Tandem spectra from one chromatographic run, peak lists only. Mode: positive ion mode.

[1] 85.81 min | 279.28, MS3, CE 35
(90.714 : 7) (96.935 : 6) (123.089 : 11) (124.750 : 8) (127.070 : 6) (132.825 : 4) (135.152 : 22) (137.044 : 19) (147.189 : 25) (149.044 : 17) (154.956 : 6) (163.086 : 5) (164.927 : 13) (169.141 : 16) (183.044 : 26) (195.205 : 9) (197.159 : 13) (209.149 : 4) (211.053 : 22) (219.505 : 14) (221.125 : 20) (233.054 : 9) (237.278 : 38) (243.307 : 62) (261.295 : 100)

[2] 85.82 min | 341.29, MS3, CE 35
(100.462 : 14) (109.070 : 11) (121.229 : 20) (148.710 : 13) (163.246 : 14) (173.117 : 57) (177.205 : 74) (251.379 : 98) (259.016 : 33) (264.276 : 25) (277.606 : 17) (299.402 : 46) (323.200 : 100)

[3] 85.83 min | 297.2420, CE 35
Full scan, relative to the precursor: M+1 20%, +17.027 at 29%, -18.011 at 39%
(197.067 : 4) (239.203 : 5) (261.216 : 7) (279.283 : 100)

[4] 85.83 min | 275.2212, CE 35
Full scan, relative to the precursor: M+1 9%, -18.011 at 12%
(146.034 : 7) (188.049 : 5) (202.097 : 29) (217.186 : 5) (220.165 : 41) (233.136 : 5) (239.209 : 7) (254.794 : 6) (257.144 : 100) (261.193 : 6)

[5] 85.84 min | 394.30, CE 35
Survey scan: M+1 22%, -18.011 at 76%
(197.071 : 13) (198.937 : 74) (214.149 : 100) (237.076 : 45) (240.297 : 53) (299.226 : 69) (317.081 : 83) (334.198 : 35) (358.365 : 23) (377.229 : 73)

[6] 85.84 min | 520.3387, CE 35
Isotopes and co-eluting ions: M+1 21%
(184.094 : 49) (502.413 : 100)

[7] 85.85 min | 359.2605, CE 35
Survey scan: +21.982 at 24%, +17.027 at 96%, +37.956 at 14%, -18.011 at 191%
(247.254 : 12) (251.219 : 14) (265.187 : 6) (323.143 : 5) (341.266 : 100)

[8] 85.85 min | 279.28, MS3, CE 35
(90.966 : 6) (94.969 : 13) (104.977 : 5) (111.214 : 11) (120.979 : 5) (122.022 : 5) (123.466 : 8) (132.981 : 43) (149.166 : 8) (151.182 : 8) (165.208 : 7) (166.943 : 6) (169.104 : 28) (177.277 : 6) (183.146 : 42) (184.996 : 6) (187.265 : 5) (189.179 : 11) (195.081 : 9) (197.067 : 7) (205.206 : 12) (219.288 : 6) (221.020 : 55) (221.624 : 23) (235.256 : 9) (237.216 : 13) (243.276 : 44) (261.139 : 100)

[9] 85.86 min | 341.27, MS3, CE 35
(118.997 : 9) (121.093 : 22) (135.263 : 29) (144.940 : 17) (145.556 : 21) (149.139 : 45) (158.981 : 6) (161.093 : 15) (173.023 : 38) (187.248 : 26) (229.182 : 18) (233.131 : 50) (245.537 : 50) (247.318 : 16) (251.216 : 54) (285.144 : 15) (295.053 : 35) (299.108 : 21) (313.215 : 19) (321.139 : 9) (323.483 : 100) (335.498 : 18)

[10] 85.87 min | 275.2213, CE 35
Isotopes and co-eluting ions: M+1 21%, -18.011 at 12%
(187.950 : 5) (202.157 : 6) (220.023 : 8) (257.261 : 100)

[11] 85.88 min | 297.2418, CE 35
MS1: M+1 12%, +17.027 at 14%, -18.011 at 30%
(239.287 : 6) (251.187 : 5) (279.234 : 100)

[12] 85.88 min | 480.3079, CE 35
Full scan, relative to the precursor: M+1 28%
(339.327 : 100) (462.198 : 8)

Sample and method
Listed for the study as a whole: food metagenome, blank sample
Instrument: LTQ-FT (Thermo Fisher Scientific)
Sample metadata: organism: food metagenome; food: Liquid milk
Data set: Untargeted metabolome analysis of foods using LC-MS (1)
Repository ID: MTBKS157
